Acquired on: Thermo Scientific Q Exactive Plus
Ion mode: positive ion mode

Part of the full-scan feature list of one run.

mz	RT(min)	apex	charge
561.9537	11.07	7.8e5	-
562.1543	11.07	4.8e5	-
544.7257	11.07	4.0e5	-
585.3723	11.08	2.9e6	-
513.6384	11.08	2.5e6	3
585.5731	11.08	2.5e6	-
585.1714	11.08	1.9e6	-
571.7512	11.08	1.4e6	-
585.7739	11.08	1.4e6	-
581.9673	11.08	1.3e6	-
581.7663	11.08	1.2e6	-
582.1679	11.08	1.1e6	-
568.3456	11.08	1.0e6	-
571.9517	11.08	9.8e5	-
578.7626	11.08	9.4e5	-
568.5464	11.08	9.3e5	-
575.1565	11.08	9.2e5	1
578.5616	11.08	9.0e5	-
578.3605	11.08	8.9e5	-
389.2689	11.08	8.5e5	1
574.9562	11.08	8.3e5	1
568.1445	11.08	8.0e5	-
571.5499	11.08	7.9e5	-
575.3571	11.08	7.8e5	-
507.9629	11.08	7.5e5	3
502.2872	11.08	7.4e5	3
496.6119	11.08	7.1e5	3
582.3687	11.08	6.5e5	-
572.1525	11.08	6.1e5	-
575.5577	11.08	5.9e5	-
585.9748	11.08	5.8e5	-
568.7475	11.08	5.7e5	-
752.9273	11.08	4.4e5	2
305.1864	11.10	1.5e6	1
761.4403	11.10	1.4e6	2
570.5579	11.10	1.3e6	-
558.1010	11.10	1.2e6	-
570.3571	11.10	9.9e5	-
570.7587	11.10	9.0e5	-
180.1021	11.10	7.8e5	-
557.8500	11.10	7.6e5	2
226.1805	11.10	7.2e5	-
244.1911	11.10	7.1e5	-
724.4042	11.10	6.3e5	2
556.9375	11.10	5.0e5	-
560.3426	11.10	4.8e5	-
567.1527	11.10	4.5e5	-
566.9523	11.10	3.9e5	-
567.3546	11.10	3.9e5	-
594.1776	11.11	3.4e6	-
594.3782	11.11	3.0e6	-
593.9769	11.11	2.7e6	-
799.5722	11.11	2.6e6	1
839.5647	11.11	2.4e6	1
594.5790	11.11	1.6e6	-
580.5563	11.11	1.4e6	-
579.3633	11.11	1.4e6	-
580.3556	11.11	1.3e6	1
590.7726	11.11	1.3e6	-
579.1626	11.11	1.2e6	-
584.1625	11.11	1.2e6	-
583.9618	11.11	1.2e6	1
577.1508	11.11	1.2e6	-
469.6123	11.11	1.2e6	3
577.3516	11.11	1.2e6	-
590.9732	11.11	1.1e6	-
568.8568	11.11	1.1e6	2
579.5642	11.11	1.0e6	-
580.7571	11.11	9.8e5	-
587.5680	11.11	9.6e5	-
587.3672	11.11	9.1e5	-
590.5718	11.11	8.8e5	-
594.7799	11.11	8.6e5	-
591.1741	11.11	7.9e5	-
583.7612	11.11	7.7e5	1
587.1663	11.11	7.6e5	-
577.5529	11.11	7.3e5	-
580.9579	11.11	7.0e5	-
431.2771	11.11	6.5e5	-
468.3320	11.11	6.0e5	-
579.7652	11.11	6.0e5	-
458.2614	11.11	5.5e5	3
584.5629	11.11	5.1e5	-
584.3629	11.11	5.0e5	-
581.1576	11.11	4.3e5	-
565.5421	11.11	4.1e5	-
572.3521	11.11	3.9e5	-
602.9829	11.12	3.3e6	-
528.3136	11.12	3.2e6	3
603.1835	11.12	3.1e6	-
602.7821	11.12	2.3e6	-
424.3061	11.12	2.1e6	-
603.3840	11.12	2.0e6	-
599.5776	11.12	1.5e6	-
585.9555	11.12	1.5e6	-
589.3615	11.12	1.5e6	1
596.1722	11.12	1.4e6	1
592.7670	11.12	1.3e6	1
599.7785	11.12	1.3e6	-
589.5623	11.12	1.3e6	-
592.9677	11.12	1.2e6	-
599.3767	11.12	1.2e6	-
371.2585	11.12	1.1e6	1
522.6381	11.12	1.1e6	3
569.1076	11.12	1.0e6	2
783.4539	11.12	1.0e6	2
516.9628	11.12	1.0e6	3
589.1606	11.12	9.9e5	1
586.1571	11.12	9.5e5	-
587.9678	11.12	9.0e5	-
695.4016	11.12	8.6e5	2
586.3577	11.12	7.7e5	-
599.9789	11.12	7.7e5	-
511.2866	11.12	7.2e5	3
595.9713	11.12	7.1e5	-
592.5663	11.12	7.1e5	-
603.5852	11.12	6.9e5	-
746.4170	11.12	6.3e5	2
596.5734	11.12	6.3e5	-
589.7631	11.12	6.3e5	-
565.7422	11.12	6.1e5	-
593.1687	11.12	6.0e5	-
452.3375	11.12	5.9e5	-
577.9529	11.12	5.4e5	-
572.7530	11.12	4.6e5	-
569.1471	11.12	4.6e5	-
577.7528	11.12	4.5e5	-
774.9403	11.12	4.1e5	-
572.5536	11.12	4.0e5	1
562.1351	11.12	3.9e5	-
290.2694	11.13	2.4e6	-
588.1684	11.13	1.6e6	-
612.1896	11.13	1.3e6	-
588.3697	11.13	1.1e6	-
608.3831	11.13	9.2e5	-
580.1142	11.13	9.0e5	-
608.5845	11.13	7.7e5	-
608.1821	11.13	7.6e5	-
596.7730	11.13	7.3e5	-
604.7765	11.13	6.7e5	-
588.5702	11.13	6.5e5	-
601.7729	11.13	6.2e5	-
594.9615	11.13	5.7e5	-
605.3793	11.13	5.3e5	-
574.5479	11.13	4.8e5	-
594.3129	11.13	4.7e5	-
595.1634	11.13	4.4e5	-
608.7850	11.13	4.3e5	-
571.1415	11.13	4.0e5	-
611.7882	11.15	2.7e6	-
611.9888	11.15	2.2e6	-
611.5874	11.15	1.7e6	-
484.2877	11.15	1.4e6	3
596.9737	11.15	1.1e6	-
604.9777	11.15	8.4e5	-
598.3671	11.15	8.1e5	-
579.8635	11.15	7.2e5	-
601.5724	11.15	5.9e5	-
605.1785	11.15	5.7e5	-
597.9653	11.15	5.4e5	1
597.3757	11.15	5.1e5	-
478.6122	11.15	5.0e5	3
472.9369	11.15	5.0e5	3
593.5690	11.15	4.8e5	-
542.9892	11.16	3.4e6	3
620.5935	11.16	2.1e6	-
620.7941	11.16	1.7e6	-
620.3928	11.16	1.4e6	-
620.9951	11.16	1.2e6	-
537.3137	11.16	9.7e5	3
531.6381	11.16	9.3e5	3
605.7788	11.16	9.1e5	-
520.1670	11.16	9.0e5	-
617.1883	11.16	7.5e5	-
291.1132	11.16	7.3e5	-
605.5783	11.16	7.2e5	-
617.3891	11.16	7.2e5	-
525.9627	11.16	6.8e5	3
613.7827	11.16	6.8e5	-
610.3777	11.16	6.3e5	-
607.1726	11.16	6.3e5	-
606.9719	11.16	6.1e5	-
805.4668	11.16	6.1e5	2
519.9997	11.16	5.2e5	3
610.5784	11.16	4.9e5	-
603.7672	11.16	4.8e5	-
613.9835	11.16	4.5e5	-
603.5652	11.16	4.5e5	-
616.9873	11.16	4.4e5	-
606.7703	11.16	4.4e5	-
603.3640	11.16	4.0e5	-
603.9691	11.16	3.9e5	-
118.0652	11.17	8.9e5	-
591.1208	11.17	7.3e5	-
605.9798	11.17	6.7e5	-
590.8700	11.17	5.9e5	2
626.1937	11.17	5.8e5	-
625.9931	11.17	5.7e5	-
622.5881	11.17	5.3e5	-
615.7775	11.17	5.1e5	-
